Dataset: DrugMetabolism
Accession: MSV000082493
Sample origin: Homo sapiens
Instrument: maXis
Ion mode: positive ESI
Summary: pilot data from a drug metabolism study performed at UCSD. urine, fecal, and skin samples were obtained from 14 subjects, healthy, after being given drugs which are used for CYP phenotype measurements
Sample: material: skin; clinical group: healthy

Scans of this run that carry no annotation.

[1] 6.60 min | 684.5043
{"data": {"87.038": 29, "101.090": 10, "108.081": 68, "115.072": 19, "117.087": 100, "137.103": 32, "157.122": 14, "166.126": 37, "175.130": 62, "176.135": 12, "233.173": 30, "307.262": 21, "337.101": 13, "338.112": 17, "365.133": 16, "366.139": 35, "622.535": 11, "681.558": 11}}

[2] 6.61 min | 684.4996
{"data": {"99.076": 23, "101.094": 16, "108.082": 34, "115.072": 54, "117.086": 100, "137.102": 31, "157.120": 24, "166.126": 52, "175.131": 92, "195.145": 38, "233.175": 44, "291.210": 24, "307.234": 16, "307.258": 27, "349.257": 17, "366.141": 31, "621.531": 20, "680.556": 17}}

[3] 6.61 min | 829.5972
{"data": {"117.086": 10, "157.121": 6, "175.129": 6, "186.119": 9, "206.140": 6, "233.168": 9, "244.163": 8, "273.186": 13, "302.204": 6, "309.277": 7, "447.290": 7, "505.331": 5, "563.376": 8, "621.416": 7, "679.462": 7, "737.505": 8, "827.586": 6, "829.602": 100}}

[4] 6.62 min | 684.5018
{"data": {"87.037": 32, "108.081": 71, "115.067": 16, "117.086": 80, "137.103": 50, "157.117": 27, "166.123": 44, "175.129": 100, "195.152": 14, "204.150": 18, "233.171": 37, "291.215": 33, "307.262": 20, "337.104": 15, "339.117": 17, "365.133": 15, "366.137": 27, "367.138": 18}}

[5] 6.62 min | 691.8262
{"data": {"99.073": 25, "101.092": 25, "108.081": 36, "115.069": 28, "117.085": 100, "137.104": 37, "166.124": 48, "175.131": 67, "186.120": 36, "195.145": 34, "215.146": 21, "227.201": 22, "233.175": 69, "291.214": 27, "331.217": 25, "427.297": 36, "447.291": 40, "505.339": 28}}

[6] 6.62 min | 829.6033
{"data": {"81.026": 10, "101.054": 8, "101.089": 14, "175.126": 8, "207.128": 9, "215.139": 9, "236.153": 6, "244.161": 13, "273.180": 6, "309.280": 8, "360.250": 7, "390.254": 6, "505.339": 7, "563.384": 8, "621.430": 6, "679.453": 10, "827.585": 8, "829.599": 100}}

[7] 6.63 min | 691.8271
{"data": {"81.024": 30, "87.038": 31, "101.092": 55, "108.080": 50, "117.086": 78, "137.104": 70, "157.118": 33, "166.126": 43, "175.131": 100, "195.147": 34, "215.150": 59, "233.173": 59, "273.183": 32, "291.215": 32, "331.227": 39, "447.284": 37, "505.334": 32, "679.462": 28}}

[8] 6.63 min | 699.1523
{"data": {"99.074": 70, "108.080": 76, "117.085": 45, "166.123": 54, "243.158": 46, "247.827": 49, "273.189": 100, "302.213": 53, "325.214": 60, "342.221": 80, "409.763": 72, "438.293": 47, "467.299": 53, "525.854": 49, "574.895": 49, "695.533": 70, "696.136": 44, "697.544": 71}}

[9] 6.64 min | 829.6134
{"data": {"81.025": 7, "101.055": 13, "117.089": 8, "157.099": 5, "186.122": 6, "207.128": 10, "215.142": 4, "217.138": 5, "244.159": 7, "294.196": 5, "389.252": 6, "447.289": 5, "561.364": 7, "668.580": 6, "814.879": 5, "825.643": 5, "826.638": 4, "829.601": 100}}

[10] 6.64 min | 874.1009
{"data": {"115.069": 14, "117.080": 7, "175.130": 10, "186.117": 11, "235.161": 7, "273.182": 7, "309.281": 21, "438.777": 7, "583.398": 9, "583.888": 8, "612.407": 8, "679.457": 10, "869.620": 7, "871.123": 18, "871.592": 14, "872.079": 11, "872.126": 9, "874.104": 100}}

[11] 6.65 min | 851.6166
{"data": {"99.076": 21, "101.091": 26, "115.070": 66, "117.086": 64, "137.102": 53, "157.119": 15, "159.136": 20, "175.131": 100, "195.146": 36, "204.149": 25, "233.172": 66, "262.193": 39, "289.196": 16, "291.215": 58, "309.222": 19, "320.239": 33, "349.264": 36, "483.353": 16}}

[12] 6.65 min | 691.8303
{"data": {"81.022": 17, "99.075": 23, "108.080": 41, "115.068": 20, "117.086": 82, "137.102": 49, "157.119": 25, "166.126": 52, "175.131": 100, "195.146": 41, "215.142": 23, "227.200": 21, "233.172": 24, "234.829": 23, "244.171": 18, "291.216": 19, "621.416": 24, "679.466": 22}}
